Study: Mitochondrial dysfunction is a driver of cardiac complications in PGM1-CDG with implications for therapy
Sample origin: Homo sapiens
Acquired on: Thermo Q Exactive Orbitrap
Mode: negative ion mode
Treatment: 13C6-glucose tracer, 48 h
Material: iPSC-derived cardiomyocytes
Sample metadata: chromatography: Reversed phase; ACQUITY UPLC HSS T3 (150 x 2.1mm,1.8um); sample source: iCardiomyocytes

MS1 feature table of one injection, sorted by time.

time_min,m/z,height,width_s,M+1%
9.32,211.993,3.2e6,22,-
9.34,130.944,7.7e6,12,-
9.34,174.017,5.7e6,6,-
9.34,238.033,8.3e5,9,-
9.35,206.078,1.5e6,12,-
9.37,103.040,1.3e7,16,-
9.39,171.007,2.1e6,13,-
9.39,202.033,1.7e6,21,-
9.39,171.028,1.0e6,28,-
9.39,211.929,8.2e5,18,-
9.40,174.017,6.6e6,9,-
9.40,78.959,6.1e6,47,-
9.40,130.957,8.3e5,20,-
9.40,256.041,6.5e5,20,-
9.40,132.030,5.9e5,28,-
9.40,156.925,5.1e5,17,-
9.41,115.921,1.6e7,2,-
9.41,99.009,9.5e5,24,-
9.42,87.009,1.4e7,11,-
9.43,140.012,2.2e6,31,-
9.43,154.929,1.6e6,18,-
9.43,238.969,5.6e5,48,-
9.43,234.976,1.0e7,47,7
9.43,130.944,8.8e6,6,-
9.43,235.974,6.1e6,17,-
9.43,178.973,4.8e6,21,-
9.43,194.095,1.7e6,39,-
9.43,156.991,1.2e6,114,-
9.43,212.911,6.6e5,25,-
9.43,158.939,5.6e5,121,-
9.43,144.968,5.1e5,18,-
9.44,298.142,8.4e5,27,-
9.44,306.069,5.8e5,9,-
9.45,87.009,1.5e7,3,-
9.45,300.127,1.3e6,28,13
9.45,317.976,1.2e6,22,-
9.45,213.908,9.8e5,22,-
9.45,280.168,6.8e5,21,-
9.45,174.947,6.1e5,20,-
9.45,196.093,6.0e5,35,-
9.45,173.046,5.6e5,48,-
9.46,260.976,5.6e5,19,-
9.47,155.002,8.0e6,13,-
9.47,217.003,1.6e6,59,-
9.47,271.940,6.4e5,22,-
9.48,87.009,1.6e7,2,-
9.48,116.973,1.2e6,20,-
9.48,208.950,8.9e5,43,-
9.52,316.978,7.2e5,41,-
9.53,155.002,7.7e6,6,-
9.53,91.031,2.2e6,6,-
9.54,80.917,9.9e5,14,-
9.54,78.919,8.9e5,13,-
9.57,103.040,1.4e7,4,-
9.63,426.035,6.8e5,25,-
9.64,307.074,5.7e5,11,-
9.64,365.000,5.0e5,17,29
9.65,234.029,1.1e6,21,-
9.65,99.009,1.0e6,14,-
9.65,407.063,8.3e5,20,-
9.65,151.063,6.8e5,6,-
9.65,428.042,5.2e5,23,-
9.67,91.031,1.5e6,5,-
9.68,312.096,1.0e7,18,-
9.68,130.944,8.9e6,15,-
9.68,310.080,3.7e6,17,-
9.68,332.071,3.5e6,22,-
9.68,220.093,2.7e6,14,7
9.68,619.182,1.6e6,11,-
9.68,313.089,1.2e6,18,-
9.68,409.070,7.6e5,17,-
9.68,640.160,5.8e5,16,-
9.68,361.996,4.8e5,16,-
9.69,121.030,4.9e6,95,-
9.69,134.047,9.8e5,211,-
9.69,274.096,8.3e5,17,-
9.70,272.089,1.1e6,16,-
9.70,637.150,7.8e5,15,64
9.70,362.130,5.9e5,22,-
9.71,615.168,2.9e6,11,55
9.71,620.185,1.4e6,11,57
9.71,408.067,1.2e6,19,-
9.71,641.163,5.3e5,17,-
9.72,328.058,8.2e6,22,20
9.72,330.065,6.5e6,21,-
9.72,313.100,5.2e6,19,4
9.72,404.053,2.7e6,19,18
9.72,617.175,2.7e6,11,-
9.72,331.068,2.6e6,21,-
9.72,312.086,2.2e6,18,-
9.72,406.060,2.0e6,20,-
9.72,333.075,2.0e6,22,-
9.72,618.178,2.0e6,11,-
9.72,613.161,1.8e6,11,47
9.72,639.157,8.6e5,14,-
9.72,360.123,8.2e5,20,-
9.72,406.002,7.0e5,16,-
9.72,622.192,5.9e5,11,48
9.72,408.008,5.1e5,14,42
9.72,362.993,4.7e5,20,-
9.73,304.061,6.6e5,20,-
9.73,635.143,5.5e5,15,44
9.74,100.004,5.4e5,125,-
9.74,338.066,4.7e5,18,-
9.75,130.944,8.8e6,5,-
9.75,75.009,3.2e6,80,-
9.75,91.031,1.3e6,9,-
9.75,105.019,6.1e5,63,-
9.75,169.062,5.6e5,181,-
9.75,354.061,5.4e5,20,-
9.76,110.985,3.1e6,18,-
9.76,306.069,7.2e5,8,-
9.77,334.078,6.9e5,21,-
9.79,149.056,3.3e6,16,-
9.79,151.063,1.1e6,14,-
9.81,148.053,6.2e5,51,-
9.85,114.934,2.1e6,163,-
9.87,238.870,8.0e5,119,-
9.87,242.873,4.9e5,90,-
9.87,127.015,4.7e5,152,-
9.88,92.035,1.6e7,12,-
9.88,206.968,1.5e6,37,-
9.88,240.871,1.2e6,123,-
9.88,234.872,7.3e5,115,-
9.88,216.854,6.9e5,86,-
9.88,346.296,6.0e5,99,-
9.89,160.062,6.5e6,13,8
9.89,162.068,2.5e6,13,-
9.89,91.031,8.6e5,9,-
9.90,223.020,2.2e6,239,8
9.91,130.944,1.1e7,9,-
9.91,155.002,9.8e6,23,-
9.91,127.001,2.5e6,179,-
9.91,201.026,1.4e6,100,-
9.91,118.927,1.2e6,164,-
9.91,98.025,8.0e5,116,-
9.91,184.986,6.5e5,61,-
9.92,117.929,4.9e6,64,-
9.92,171.030,1.9e6,98,-
9.92,116.035,8.6e5,21,-
9.92,237.871,8.2e5,93,-
10.02,181.947,1.3e6,20,-
10.02,159.966,9.8e5,18,-
10.02,177.012,6.7e5,19,-
10.02,376.209,4.9e5,15,-
10.03,143.992,4.6e6,20,-
10.03,188.018,1.2e6,19,-
10.03,237.950,8.3e5,18,-
10.06,146.966,5.8e6,10,-
10.07,130.944,1.0e7,6,-
10.08,296.056,5.8e5,20,-
10.09,103.040,1.6e7,5,-
10.11,133.992,8.0e5,16,-
10.14,96.970,1.6e7,2,-
10.15,161.914,8.9e6,14,-
10.15,124.984,3.0e6,15,-
10.15,326.193,1.9e6,15,14
10.16,146.966,6.3e6,3,-
10.16,171.987,4.3e6,20,3
10.16,162.914,9.5e5,18,-
10.19,155.002,7.1e6,4,-
10.21,90.019,1.2e7,3,-
10.22,155.002,7.8e6,3,-
10.22,130.051,2.5e6,16,8
10.23,130.944,1.1e7,7,-
10.23,132.924,3.3e6,68,-
10.23,116.921,3.1e6,65,-
10.23,133.061,3.1e6,15,9
10.23,135.068,2.4e6,14,-
10.23,91.051,7.0e5,15,-
10.29,130.944,1.1e7,3,-
10.29,174.997,1.7e6,10,-
10.32,130.944,1.2e7,5,-
10.32,117.929,4.1e6,5,-
10.32,200.017,2.6e6,20,-
10.36,216.048,9.2e5,16,-
10.36,254.025,6.0e5,18,-
10.38,172.022,6.0e6,17,-
10.38,89.016,2.4e6,16,-
10.38,209.978,1.1e6,15,-
10.38,186.007,5.7e5,16,-
10.39,203.027,1.8e6,13,-
10.39,187.996,5.7e5,17,-
10.41,667.119,5.8e6,12,21
10.41,672.136,4.3e6,14,30
10.41,669.627,1.4e6,9,89
10.41,671.132,1.1e6,11,-
10.41,259.022,1.0e6,22,-
10.41,662.102,9.9e5,16,32
10.41,665.112,5.0e5,10,-
10.42,130.944,1.2e7,6,-
10.42,89.025,3.8e6,12,-
10.42,667.621,6.1e5,8,66
10.44,669.126,9.5e5,12,-
10.44,666.116,6.6e5,12,52
10.48,158.893,7.1e5,73,-
10.50,202.048,6.6e5,15,-
10.51,130.944,1.3e7,3,-
10.51,155.002,9.4e6,17,-
10.51,119.035,6.6e6,28,-
